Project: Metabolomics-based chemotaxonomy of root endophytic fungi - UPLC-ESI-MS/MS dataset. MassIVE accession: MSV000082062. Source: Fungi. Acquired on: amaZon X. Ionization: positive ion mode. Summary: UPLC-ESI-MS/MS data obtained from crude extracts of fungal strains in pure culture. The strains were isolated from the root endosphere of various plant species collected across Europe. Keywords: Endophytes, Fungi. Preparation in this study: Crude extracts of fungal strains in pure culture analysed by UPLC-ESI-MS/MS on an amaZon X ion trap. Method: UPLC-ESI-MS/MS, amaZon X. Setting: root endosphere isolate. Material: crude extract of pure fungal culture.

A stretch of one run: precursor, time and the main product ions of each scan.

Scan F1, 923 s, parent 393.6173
{"mz": [171.1476,173.1573,199.0902,211.1229,213.0771,223.1494,227.1454,235.1779,241.2130,251.1808,253.1842,267.1541,268.1481,269.1492,270.1023,283.2037,297.2896,309.2214,323.1584,335.2569,336.2731,375.2834], "height": [3,3,10,5,4,4,5,4,4,8,4,22,100,47,6,3,4,5,3,16,7,5]}

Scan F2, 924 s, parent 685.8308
{"mz": [214.0525,305.2977,376.2408,426.2716,429.0220,429.2155,430.1465,436.0889,437.3329,531.3332,552.2708,555.4911,569.3035,588.3654,611.4572,629.5529,640.1997,640.9070,641.2833,641.4612,666.4592,671.2719], "height": [13,4,10,14,33,17,9,15,4,5,6,19,21,20,6,19,100,12,6,15,7,10]}

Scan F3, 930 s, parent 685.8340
{"mz": [195.9901,351.1154,359.3030,392.4622,415.0543,427.2090,437.3650,459.1156,463.3343,478.4283,528.5034,531.2404,542.8031,549.5257,639.8781,640.2255,641.2717,651.3971,653.3965,668.5126,669.6494,683.4989], "height": [12,7,23,18,8,7,15,14,8,18,9,9,35,13,10,100,76,9,8,13,11,8]}

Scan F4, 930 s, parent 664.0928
{"mz": [433.3011,495.1988,496.2412,550.2952,551.2996,552.2649,553.3051,607.3177,608.2835,609.2770,662.3358], "height": [6,13,5,4,67,26,7,100,41,8,9]}

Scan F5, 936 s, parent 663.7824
{"mz": [336.1967,495.2647,496.2438,549.2305,550.3291,551.2759,552.2737,553.3430,607.3098,608.2921,609.3515,661.3989,662.2648], "height": [4,13,5,6,6,50,22,5,100,38,4,4,22]}

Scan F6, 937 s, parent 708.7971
{"mz": [607.3401,608.3033,663.3959,664.3436,665.3845], "height": [26,13,100,45,6]}

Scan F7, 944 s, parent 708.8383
{"mz": [607.3160,608.3552,663.4270,664.3548,665.3487], "height": [23,10,100,44,8]}

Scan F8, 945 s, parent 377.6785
{"mz": [157.1518,159.1605,171.1312,183.1165,185.1718,195.1297,197.1596,199.1256,211.1759,223.1035,227.2047,237.1448,251.1576,252.1678,253.1919,269.1804,283.2192,293.1899,294.2340,295.1689,297.2308,307.2162], "height": [34,46,55,17,13,11,26,10,9,9,10,11,49,14,39,9,14,100,17,11,11,25]}

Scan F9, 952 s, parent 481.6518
{"mz": [226.1496,239.1507,283.1453,324.1783,325.2198,326.1924,355.1998,356.2180], "height": [3,6,9,3,18,5,100,23]}

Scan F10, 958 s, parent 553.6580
{"mz": [229.0465,230.0659,270.3028,298.3477,299.1907,300.2211,311.3041,313.1620,314.2068,327.1474,328.2047,397.2469,398.2580,399.2351,508.2274,511.2646,534.3996,535.3676,536.5345,548.4775,549.4435,551.4149], "height": [40,4,6,7,4,4,6,32,8,11,5,100,24,6,4,6,4,6,8,17,12,80]}

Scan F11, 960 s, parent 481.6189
{"mz": [217.1702,227.0899,239.1573,265.2833,272.3101,283.1567,284.1496,325.2319,326.2385,355.1921,356.1869,394.3756,435.2660,436.2142,440.2042,441.1400,459.3612,460.2672,462.4107,463.3678,465.0137,465.3014], "height": [8,14,59,9,16,82,10,20,12,100,23,8,20,10,12,9,10,8,19,24,19,25]}

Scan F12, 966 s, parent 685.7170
{"mz": [196.1354,291.1674,375.2398,391.2245,393.2343,451.3413,527.2860,640.2946,641.2776,642.3786,663.8662,667.2940,669.5449,683.4098], "height": [5,4,4,4,3,5,4,100,26,4,3,4,3,22]}

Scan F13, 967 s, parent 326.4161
{"mz": [186.2277,187.2049,307.2739], "height": [100,11,4]}

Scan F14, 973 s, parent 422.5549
{"mz": [134.1229,148.1251,180.0663,194.0481,195.1007,196.1411,239.0818,260.1839,261.2443,274.2291,275.2183,296.2412,308.2712,322.2679,323.2151,336.2853,337.2495,338.3012,350.3317,351.3190,376.8981,377.2723], "height": [41,14,3,4,15,6,5,17,7,9,3,20,3,11,3,100,37,9,12,8,4,5]}

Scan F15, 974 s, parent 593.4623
{"mz": [261.1447,313.2432,331.2502,333.2089,334.2096,335.2867,336.2890,338.2092,449.2462,461.2008,463.3243,509.1436,535.3990,547.3965,573.0991,573.4307,574.4033,575.3765,576.4502,589.3042,591.3608,593.4711], "height": [9,25,10,100,14,25,9,6,6,10,7,10,8,14,6,59,44,9,35,8,25,12]}

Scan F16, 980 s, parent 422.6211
{"mz": [134.1436,135.1201,148.1167,162.1205,170.1135,190.1774,193.9945,195.1012,260.2003,274.2485,294.1658,296.1819,309.2279,322.2202,323.2192,336.2448,337.2578,338.2434,350.2179,351.2660,352.2290,365.2674], "height": [57,9,13,6,3,3,4,5,3,6,3,12,4,10,3,100,55,10,10,7,3,6]}

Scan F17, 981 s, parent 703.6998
{"mz": [263.1238,264.0934,285.0798,419.1487,420.1655,435.3378,569.3396,570.3569,571.2976,655.3419,679.4938,683.3581,685.3935,686.2222,698.4756,699.1432,700.5044], "height": [20,4,9,81,28,4,100,27,6,5,3,8,9,3,3,4,4]}

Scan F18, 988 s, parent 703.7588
{"mz": [259.0512,263.2158,297.0256,419.1809,420.1626,526.5531,569.3258,570.2981,571.2864,611.8668,629.9824,657.2294,683.4888,684.3853,685.2366,686.0494,693.4359,699.1168,701.1694,701.4454,701.7768,702.1555], "height": [5,11,5,55,14,6,100,28,9,7,8,9,5,5,6,5,5,5,5,16,21,11]}

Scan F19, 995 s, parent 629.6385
{"mz": [195.1801,317.1834,318.2051,351.1924,355.2420,360.2091,373.2086,374.1853,375.2739,379.1306,413.4613,415.1856,509.1171,555.4595,557.2493,583.1936,585.5175,585.9221,602.8655,611.4380,612.3690,613.2871], "height": [14,100,20,9,6,8,55,10,8,7,7,23,8,9,6,7,7,8,11,6,13,16]}

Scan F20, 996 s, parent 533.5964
{"mz": [157.0774,220.0219,253.2605,293.1811,329.0845,336.0657,349.1192,372.3968,421.2830,423.3613,433.2459,462.4305,471.3056,477.3527,487.2362,489.1126,489.3168,514.4982,515.2739,516.3318,531.3229,531.8124], "height": [100,10,7,7,8,7,11,9,10,37,7,7,8,7,50,9,20,19,34,21,25,8]}

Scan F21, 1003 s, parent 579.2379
{"mz": [269.1976,288.1304,325.1656,326.2405,327.2144,377.2208,400.1809,466.2475,508.3091,519.1163,533.3746,534.4923,550.4598,559.4518,560.2940,561.3589,562.3546,563.4670,577.4430], "height": [3,6,4,4,13,3,3,5,4,5,9,4,3,4,5,6,4,6,100]}

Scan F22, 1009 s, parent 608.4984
{"mz": [267.0472,291.0219,330.2477,354.3726,355.0290,358.3305,368.2134,461.3758,492.2483,494.3655,495.3436,551.3009,563.2065,574.3345,589.3772,590.3516,591.0828,591.6810,592.5070,603.2831,605.3815,606.4725], "height": [11,9,7,12,10,9,10,8,9,8,8,11,10,12,26,20,7,9,19,8,9,100]}

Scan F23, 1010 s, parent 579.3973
{"mz": [301.0216,324.3346,327.2142,328.1741,336.3853,375.0684,393.1576,443.3871,463.1721,476.4186,510.3968,518.3253,533.3049,535.2361,543.3160,559.4779,560.4675,561.3600,562.4674,563.3342,573.3972,577.3966], "height": [22,13,45,13,15,17,13,14,12,15,15,13,25,22,18,19,37,29,20,26,14,100]}

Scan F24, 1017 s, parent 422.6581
{"mz": [134.1209,148.1191,195.0577,296.1992,322.2815,336.2496,337.2738,350.3081,351.3200,377.1912], "height": [6,11,4,9,10,100,34,12,6,5]}

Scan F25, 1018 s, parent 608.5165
{"mz": [211.1664,327.1951,354.3576,355.0063,463.2758,463.5091,486.9281,494.3931,495.1435,519.3901,546.1941,547.3494,547.6359,551.2761,563.2109,571.4198,572.4003,576.3711,589.3146,590.3558,592.3915,598.8345], "height": [12,14,100,39,12,13,12,16,13,23,14,41,11,12,12,17,24,16,11,16,12,15]}

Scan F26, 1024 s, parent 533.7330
{"mz": [157.0766,297.2391,298.1872,349.1740,423.3285,465.4297,487.3056,489.3189,515.2537,516.4767,531.3379], "height": [16,12,4,3,100,3,11,4,13,7,8]}

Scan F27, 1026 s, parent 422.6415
{"mz": [134.1379,148.1425,195.0938,239.1426,296.1595,322.2064,323.2604,336.2648,337.2606,350.2803,351.2363,377.1442,378.1252], "height": [7,11,30,4,6,10,6,100,24,13,15,16,3]}

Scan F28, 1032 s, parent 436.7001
{"mz": [134.1267,135.0531,148.0822,162.1704,195.0621,239.1648,310.2168,311.1980,322.2376,336.2736,337.2389,338.2460,350.2615,351.2805,364.2920,365.3163,378.2366,379.2885,391.0610,418.3485], "height": [29,5,16,3,6,4,6,4,9,72,26,4,100,38,11,8,6,3,9,3]}

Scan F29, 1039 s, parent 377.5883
{"mz": [155.1415,183.1009,185.1326,197.1594,199.1280,209.1635,213.1122,227.1334,237.1700,251.1707,252.1998,253.1694,265.1794,269.1548,279.1989,283.2306,293.1774,294.1680,295.2789,297.2021,307.2102,335.2226], "height": [6,13,7,8,5,6,9,7,6,37,13,26,9,8,7,13,100,22,6,16,20,10]}

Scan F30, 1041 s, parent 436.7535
{"mz": [134.1313,148.1601,149.1031,176.1025,195.1106,239.1036,296.2153,310.2678,322.2836,323.2886,336.2368,337.2075,350.2604,351.2863,352.2269,364.2132,365.2660,377.2707,391.2352,418.2654,419.1749,421.0952], "height": [20,15,6,4,12,6,6,7,7,5,97,25,100,38,9,14,9,5,20,5,7,7]}

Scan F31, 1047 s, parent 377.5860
{"mz": [157.1075,183.1247,185.1865,195.0909,197.1304,199.1225,213.1663,227.1574,251.1728,252.1731,253.1633,254.1657,269.2373,279.1970,283.2122,293.1981,294.1653,297.2462,307.1803,308.2475,311.2074,335.2718], "height": [7,12,5,5,6,6,5,9,34,11,21,5,10,6,15,100,19,13,16,7,7,6]}

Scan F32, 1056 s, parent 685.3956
{"mz": [324.9373,355.0500,355.9288,358.9997,359.9717,427.2225,429.0489,430.0494,431.0089,636.7115,639.4291,640.2945,641.2874,663.4520,665.4917,666.6197,667.0981,667.6238,668.5222,672.0846,675.1206,683.4353], "height": [4,18,4,7,7,5,100,40,22,4,5,41,18,5,6,20,7,13,12,6,5,15]}

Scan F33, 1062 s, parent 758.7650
{"mz": [359.2718,478.3713,502.4164,672.4420,676.7429,710.4084,715.3914,719.2228,728.1470,730.2102,734.5701,737.3783,737.8409,738.4708,739.5313,740.2013,740.6453,742.8968,751.1965,753.7476,754.8159,755.4083], "height": [21,26,18,28,22,25,20,43,20,21,35,34,30,100,60,22,25,20,24,31,20,27]}

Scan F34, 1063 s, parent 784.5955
{"mz": [502.3654,522.3347,529.2476,598.5806,603.4435,605.4910,721.4058,722.4719,723.4626,728.9604,735.6501,738.5332,762.4095,763.3374,766.6130,774.3835,774.6859,777.6475,778.7734,779.3837,780.4304,781.2642], "height": [56,43,43,77,45,76,93,100,51,67,45,43,46,40,50,71,43,39,93,82,41,40]}

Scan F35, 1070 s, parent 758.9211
{"mz": [339.3471,415.9288,427.2094,429.0421,439.3342,502.1840,503.3930,575.2598,608.3043,626.5845,712.4883,717.7009,720.6780,736.8652,737.4118,738.5317,739.3563,740.6259,742.3359,754.7265,755.1006,756.5517], "height": [28,45,31,31,30,48,24,28,26,33,40,28,35,53,75,100,24,32,26,38,40,25]}

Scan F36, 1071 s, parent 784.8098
{"mz": [503.1996,528.1376,597.3871,598.3497,601.4799,635.6248,636.2416,714.8720,721.4041,722.4940,723.4504,743.9503,747.3643,761.4630,763.3089,766.3580,774.3673,778.4328,780.1974,780.6429,781.1151,781.3832], "height": [42,29,31,100,48,34,29,41,91,72,42,36,66,33,54,43,45,45,38,43,45,57]}

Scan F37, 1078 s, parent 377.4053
{"mz": [157.1066,159.0962,171.1303,195.1350,197.1038,209.0973,213.1143,227.1514,237.1903,251.1531,252.1658,253.1630,254.0713,269.2426,278.2687,279.1744,283.1876,293.1759,294.1597,297.2721,307.2163,335.2740], "height": [9,8,9,7,12,6,6,7,8,100,23,25,9,8,6,13,9,100,23,10,12,7]}

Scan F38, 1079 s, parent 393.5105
{"mz": [199.1339,211.1025,213.1168,239.1445,241.1903,249.1740,251.1674,253.1499,265.1615,267.1247,268.1315,269.1547,270.1432,283.2275,291.1600,309.1721,323.1827,335.2400,336.2907,375.2776,376.3119,377.2936], "height": [9,5,4,3,4,4,8,5,5,15,100,36,4,5,4,6,3,9,6,5,7,3]}

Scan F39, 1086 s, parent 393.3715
{"mz": [199.1162,211.1528,213.1163,223.1106,251.1170,265.1615,267.1645,268.1773,269.1548,270.1730,281.2231,283.2638,309.1871,323.1527,335.2425,375.2495,376.2687,377.2519], "height": [10,9,5,4,9,6,29,100,41,4,4,5,4,4,16,10,14,7]}

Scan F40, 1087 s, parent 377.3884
{"mz": [155.0848,157.1439,159.0950,171.0928,183.1458,197.1050,225.1740,226.0719,227.1582,237.1067,249.1700,251.1501,252.1364,253.1960,278.9333,283.2516,293.1990,294.2077,296.1948,297.2166,307.2299,361.2708], "height": [8,12,10,8,8,13,8,11,9,8,8,100,21,15,12,10,53,9,8,8,12,11]}

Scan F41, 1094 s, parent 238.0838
{"mz": [191.0437,192.1698,206.0578,206.9747,217.8880,218.8680,219.1256,220.9904,235.9141,236.1651], "height": [4,3,100,3,14,3,4,3,13,4]}

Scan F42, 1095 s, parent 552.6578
{"mz": [359.9377,361.8865,362.8955,455.1800,473.0480,473.7245,474.0393,490.0791,490.3998,490.7141,490.9872,491.4977,491.9667,492.3954,492.7422,493.3907,493.6557,494.7946,495.6832,522.8718,523.2612,523.7292], "height": [16,100,15,15,8,10,8,10,11,11,9,17,17,8,8,8,9,7,7,8,15,12]}

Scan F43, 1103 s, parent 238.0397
{"mz": [176.9959,192.1077,206.0553,206.9673,213.8440,216.9748,217.9552,218.8298,219.0634,235.9148,236.2646], "height": [4,5,100,9,5,4,20,5,6,38,4]}

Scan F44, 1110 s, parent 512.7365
{"mz": [455.1141,471.2477,471.7160,475.2556,484.7039,485.2720,485.7573,486.1028,487.3302,488.1104,489.8229,490.7931,491.2439,491.6626,492.4431,493.2571,493.8729,494.2616,494.7695,496.4126,503.5619,505.2118], "height": [69,49,61,48,50,45,78,56,52,66,52,98,81,100,58,90,48,60,58,52,50,49]}

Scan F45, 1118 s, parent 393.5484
{"mz": [171.1341,183.1072,199.1155,211.1442,227.1255,242.0987,249.1416,251.1905,265.1496,267.1545,268.1477,269.1541,270.1656,291.2000,309.2502,322.1883,334.0474,335.2244,375.3020,376.2383,377.2496,379.4077], "height": [4,4,9,9,6,3,4,11,6,25,100,36,5,5,6,4,5,19,8,15,5,3]}

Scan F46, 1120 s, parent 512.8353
{"mz": [437.1723,455.2359,471.7247,473.0695,484.6753,485.1644,485.9526,486.5334,488.4990,491.0283,491.4762,491.8973,492.7354,493.3447,493.7599,494.1961,494.7309,495.2368,495.8529,497.1799,502.8155,504.6662], "height": [70,100,51,61,49,64,42,54,79,45,94,66,46,42,42,49,60,48,41,49,47,59]}

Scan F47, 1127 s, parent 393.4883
{"mz": [173.0782,199.1093,211.0940,213.1544,225.1580,227.1214,251.1333,253.1761,265.1158,267.1110,268.1611,269.1958,270.1049,291.2016,309.1220,323.2271,335.2499,350.0054,375.2889,376.3175,377.2582,379.2638], "height": [4,11,10,5,4,4,13,4,4,28,100,49,4,7,7,6,15,4,13,14,5,4]}

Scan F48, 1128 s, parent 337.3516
{"mz": [115.0839,143.0508,189.0502,193.1284,205.0780,206.0916,221.1082,231.0240,236.9058,249.0648,249.9362,250.1592,266.0201,267.0394,268.0673,274.9822,278.9360,291.8551,293.8100,310.8255,319.1162,321.2001], "height": [4,27,70,4,100,10,15,23,5,29,4,4,8,81,9,5,8,6,37,7,9,4]}

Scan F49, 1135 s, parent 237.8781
{"mz": [118.0648,121.1154,125.0842,161.0974,190.0218,190.9620,192.0685,192.8965,195.0519,206.0287,206.9816,216.9336,217.9660,218.7740,218.9328,220.1582,227.2718,231.1446,235.9836], "height": [5,3,4,4,4,4,6,4,4,100,4,8,10,9,6,3,4,6,27]}

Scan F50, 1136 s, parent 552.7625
{"mz": [359.8607,361.8716,362.8310,464.1606,466.2640,474.6714,476.2348,476.6552,479.7995,492.0139,492.6786,493.7270,494.0900,495.9248,496.3880,506.7598,512.9526,523.2981,523.6643,523.9576,532.7184,535.2800], "height": [15,100,18,12,36,21,14,13,15,22,27,14,37,14,18,15,14,19,16,15,12,12]}

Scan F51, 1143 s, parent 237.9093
{"mz": [105.0531,106.8967,111.1450,118.0082,123.1466,134.9869,137.1466,138.1780,149.0830,161.1437,185.0529,190.9614,192.8650,197.8967,199.9286,205.9969,213.9593,217.0845,218.9632,219.1968,220.1781,221.0523], "height": [18,43,11,50,38,25,24,23,11,32,45,42,14,38,26,58,21,32,100,19,21,25]}

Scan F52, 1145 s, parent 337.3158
{"mz": [143.0553,189.0329,190.0539,205.0681,206.0732,221.0247,222.1482,231.0577,249.0328,250.0422,266.0621,267.0469,268.0417,303.3751,319.0572], "height": [25,79,18,100,16,5,4,19,26,9,3,93,14,3,4]}

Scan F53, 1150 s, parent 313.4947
{"mz": [100.9905,103.1423,123.1359,151.1330,163.0843,165.1156,200.2093,201.1154,227.7420,239.0847,239.2961,253.2092,257.2748,259.1466,270.1468,287.7962,292.7407,294.2094,296.1908,296.8342,297.2128,310.8724], "height": [22,21,67,35,28,9,11,11,33,17,11,13,100,19,12,9,20,10,54,13,10,23]}

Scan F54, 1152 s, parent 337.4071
{"mz": [143.0562,144.0717,189.0443,190.0442,205.0551,206.0707,221.0658,231.0402,232.0770,249.0678,267.0461,268.0333,319.1591], "height": [21,5,65,9,100,25,16,42,4,31,80,14,6]}

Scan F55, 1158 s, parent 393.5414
{"mz": [199.0748,211.2052,212.2231,251.1450,253.1083,267.1339,268.1644,269.1570,270.2087,283.0953,309.1985,310.1421,323.1545,335.2346,375.2959], "height": [6,6,5,7,5,22,100,35,3,5,4,5,4,16,9]}

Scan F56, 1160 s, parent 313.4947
{"mz": [109.0862,112.9639,125.1292,135.0531,171.1469,173.1154,203.0218,234.1782,239.1820,243.1158,255.2983,256.0524,257.2157,258.2280,286.9670,292.7108,294.0844,294.3375,295.9593,296.2857,296.7555,296.9001], "height": [100,16,51,18,21,37,27,25,30,47,59,16,64,78,41,17,19,26,17,22,24,21]}

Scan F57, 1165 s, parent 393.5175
{"mz": [199.1329,200.0388,227.1325,235.0761,241.1372,249.1048,251.1129,253.1600,265.1597,267.0576,267.2040,268.1685,269.1951,277.1817,283.2086,309.1696,310.2693,323.1786,335.2146,336.2550,376.2543,379.2097], "height": [9,3,6,3,3,8,9,7,4,9,4,100,37,3,7,9,5,6,12,4,7,5]}
